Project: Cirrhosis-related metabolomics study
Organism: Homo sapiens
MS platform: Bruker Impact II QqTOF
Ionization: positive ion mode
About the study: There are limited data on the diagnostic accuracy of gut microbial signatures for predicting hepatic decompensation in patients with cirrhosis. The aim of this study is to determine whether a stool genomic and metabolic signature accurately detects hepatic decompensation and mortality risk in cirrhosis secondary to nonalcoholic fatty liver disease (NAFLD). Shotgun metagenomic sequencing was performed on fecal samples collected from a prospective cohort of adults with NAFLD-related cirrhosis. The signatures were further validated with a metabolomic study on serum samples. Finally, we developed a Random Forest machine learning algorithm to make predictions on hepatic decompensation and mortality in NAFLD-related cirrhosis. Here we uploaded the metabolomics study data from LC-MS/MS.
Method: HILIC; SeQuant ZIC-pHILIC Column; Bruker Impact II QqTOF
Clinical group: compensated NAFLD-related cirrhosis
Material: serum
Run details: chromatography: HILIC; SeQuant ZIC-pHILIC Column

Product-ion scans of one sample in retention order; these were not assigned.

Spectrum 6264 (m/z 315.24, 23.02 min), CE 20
(315.24,100%).

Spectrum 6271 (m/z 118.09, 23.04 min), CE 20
(118.09,100%).

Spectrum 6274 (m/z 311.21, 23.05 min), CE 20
(311.21,100%).

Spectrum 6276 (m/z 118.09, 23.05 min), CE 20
(118.09,100%).

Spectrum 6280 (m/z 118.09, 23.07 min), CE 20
(118.09,100%).

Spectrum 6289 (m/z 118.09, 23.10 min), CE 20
(118.09,100%).

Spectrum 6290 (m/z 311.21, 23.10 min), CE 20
(311.21,100%).

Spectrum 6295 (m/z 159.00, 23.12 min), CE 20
(98.98,100%).

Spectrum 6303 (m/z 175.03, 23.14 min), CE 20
(118.09,100%).

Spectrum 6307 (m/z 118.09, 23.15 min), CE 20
(118.09,100%).

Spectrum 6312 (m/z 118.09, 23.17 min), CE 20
(118.09,100%).

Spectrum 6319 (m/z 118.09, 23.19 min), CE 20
(118.09,100%).

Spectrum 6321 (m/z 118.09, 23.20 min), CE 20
(118.09,100%).

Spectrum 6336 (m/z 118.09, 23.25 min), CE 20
(118.09,100%).

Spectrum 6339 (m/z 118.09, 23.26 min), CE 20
(72.08,52%); (118.09,100%).

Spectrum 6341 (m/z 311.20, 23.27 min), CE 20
(311.21,100%).

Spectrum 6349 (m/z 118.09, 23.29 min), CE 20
(72.08,55%); (118.09,100%).

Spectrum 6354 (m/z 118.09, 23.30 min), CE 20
(118.09,100%).

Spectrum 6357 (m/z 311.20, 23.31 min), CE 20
(311.21,100%).

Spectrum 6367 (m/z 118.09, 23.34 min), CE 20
(118.09,100%).

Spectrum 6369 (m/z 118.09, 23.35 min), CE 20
(118.09,100%).

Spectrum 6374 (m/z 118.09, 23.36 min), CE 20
(118.09,100%).

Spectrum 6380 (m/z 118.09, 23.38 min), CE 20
(118.09,100%).

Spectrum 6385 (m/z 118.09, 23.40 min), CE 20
(118.09,100%).

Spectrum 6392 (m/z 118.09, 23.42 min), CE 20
(118.09,100%).

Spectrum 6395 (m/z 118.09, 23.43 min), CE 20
(118.09,100%).

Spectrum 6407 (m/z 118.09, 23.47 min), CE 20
(118.09,100%).

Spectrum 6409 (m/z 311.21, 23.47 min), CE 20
(311.21,100%).

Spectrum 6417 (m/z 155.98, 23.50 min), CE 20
(98.98,100%).

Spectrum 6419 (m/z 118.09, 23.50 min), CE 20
(118.09,100%).

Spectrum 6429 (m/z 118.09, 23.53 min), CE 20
(118.09,100%).

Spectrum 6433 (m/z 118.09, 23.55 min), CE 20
(118.09,100%).

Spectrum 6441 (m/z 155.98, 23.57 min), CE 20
(98.98,100%).

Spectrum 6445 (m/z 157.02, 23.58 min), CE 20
(98.98,100%).

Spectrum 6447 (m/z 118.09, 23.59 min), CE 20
(118.09,100%).

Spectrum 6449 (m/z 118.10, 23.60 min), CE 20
(118.09,100%).

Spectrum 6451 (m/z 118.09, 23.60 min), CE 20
(118.09,100%).

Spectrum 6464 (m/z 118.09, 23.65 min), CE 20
(118.09,100%).

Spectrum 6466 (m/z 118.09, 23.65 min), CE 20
(118.09,100%).

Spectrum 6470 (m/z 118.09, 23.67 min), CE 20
(118.09,100%).

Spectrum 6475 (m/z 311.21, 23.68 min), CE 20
(311.21,100%).

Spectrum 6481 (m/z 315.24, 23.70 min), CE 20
(315.24,100%).

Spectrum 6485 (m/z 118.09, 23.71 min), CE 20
(118.09,100%).

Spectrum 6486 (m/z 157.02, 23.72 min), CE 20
(98.98,100%).

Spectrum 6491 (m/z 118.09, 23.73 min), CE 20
(118.09,100%).

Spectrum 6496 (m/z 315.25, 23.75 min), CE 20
(315.24,100%).

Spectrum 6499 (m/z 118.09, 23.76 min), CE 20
(118.09,100%).

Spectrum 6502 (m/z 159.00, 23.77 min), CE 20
(98.98,100%).

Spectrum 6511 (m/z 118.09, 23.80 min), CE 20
(118.09,100%).

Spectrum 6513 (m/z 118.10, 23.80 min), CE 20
(118.09,100%).

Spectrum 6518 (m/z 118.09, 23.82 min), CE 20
(118.09,100%).

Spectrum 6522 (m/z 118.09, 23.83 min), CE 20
(118.09,100%).

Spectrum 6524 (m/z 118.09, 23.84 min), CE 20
(118.09,100%).

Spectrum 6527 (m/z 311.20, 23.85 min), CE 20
(311.21,100%).

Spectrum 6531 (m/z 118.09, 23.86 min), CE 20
(118.09,100%).

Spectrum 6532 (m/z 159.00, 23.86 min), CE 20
(98.98,100%).

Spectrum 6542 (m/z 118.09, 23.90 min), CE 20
(72.09,44%); (118.09,100%).

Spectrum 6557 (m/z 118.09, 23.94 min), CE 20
(118.09,100%).

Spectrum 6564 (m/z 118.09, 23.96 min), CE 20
(118.09,100%).

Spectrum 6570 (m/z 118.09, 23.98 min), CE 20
(118.09,100%).

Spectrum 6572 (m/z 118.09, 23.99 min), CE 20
(118.09,100%).

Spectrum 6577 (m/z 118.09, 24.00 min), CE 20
(118.09,100%).

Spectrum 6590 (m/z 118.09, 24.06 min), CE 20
(118.09,100%).

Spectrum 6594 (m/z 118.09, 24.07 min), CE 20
(118.09,100%).

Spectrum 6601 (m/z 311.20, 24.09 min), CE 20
(311.21,100%).

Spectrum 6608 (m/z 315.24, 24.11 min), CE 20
(315.24,100%).

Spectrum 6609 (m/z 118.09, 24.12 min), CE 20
(118.09,100%).

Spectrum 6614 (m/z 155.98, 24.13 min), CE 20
(98.98,100%).

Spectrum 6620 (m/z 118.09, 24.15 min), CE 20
(118.09,100%).

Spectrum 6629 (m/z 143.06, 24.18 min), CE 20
(83.03,100%).

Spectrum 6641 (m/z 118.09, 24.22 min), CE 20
(118.09,100%).

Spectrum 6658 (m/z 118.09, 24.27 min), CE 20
(118.09,100%).

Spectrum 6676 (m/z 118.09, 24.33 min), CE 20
(118.09,100%).

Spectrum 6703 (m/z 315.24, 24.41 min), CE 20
(193.13,80%); (315.24,100%).

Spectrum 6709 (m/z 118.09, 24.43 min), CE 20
(118.09,100%).

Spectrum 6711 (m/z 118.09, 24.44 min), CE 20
(118.09,100%).

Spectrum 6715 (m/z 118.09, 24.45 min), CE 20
(118.09,100%).

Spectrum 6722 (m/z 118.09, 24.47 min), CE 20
(118.09,100%).

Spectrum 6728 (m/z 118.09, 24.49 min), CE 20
(118.09,100%).

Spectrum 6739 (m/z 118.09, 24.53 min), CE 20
(118.09,100%).

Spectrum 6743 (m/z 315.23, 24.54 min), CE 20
(315.24,100%).

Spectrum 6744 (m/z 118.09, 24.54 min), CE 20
(118.09,100%).

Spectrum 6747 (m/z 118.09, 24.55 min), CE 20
(118.09,100%).

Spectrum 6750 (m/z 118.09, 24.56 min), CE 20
(118.09,100%).

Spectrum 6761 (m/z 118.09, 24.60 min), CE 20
(118.09,100%).

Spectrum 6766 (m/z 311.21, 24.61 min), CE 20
(311.21,100%).

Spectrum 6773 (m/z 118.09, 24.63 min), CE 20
(118.09,100%).

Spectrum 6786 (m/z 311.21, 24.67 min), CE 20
(311.21,100%).

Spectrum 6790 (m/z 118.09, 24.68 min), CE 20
(118.09,100%).

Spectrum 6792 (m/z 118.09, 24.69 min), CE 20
(118.09,100%).

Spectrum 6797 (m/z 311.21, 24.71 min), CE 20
(311.21,100%).
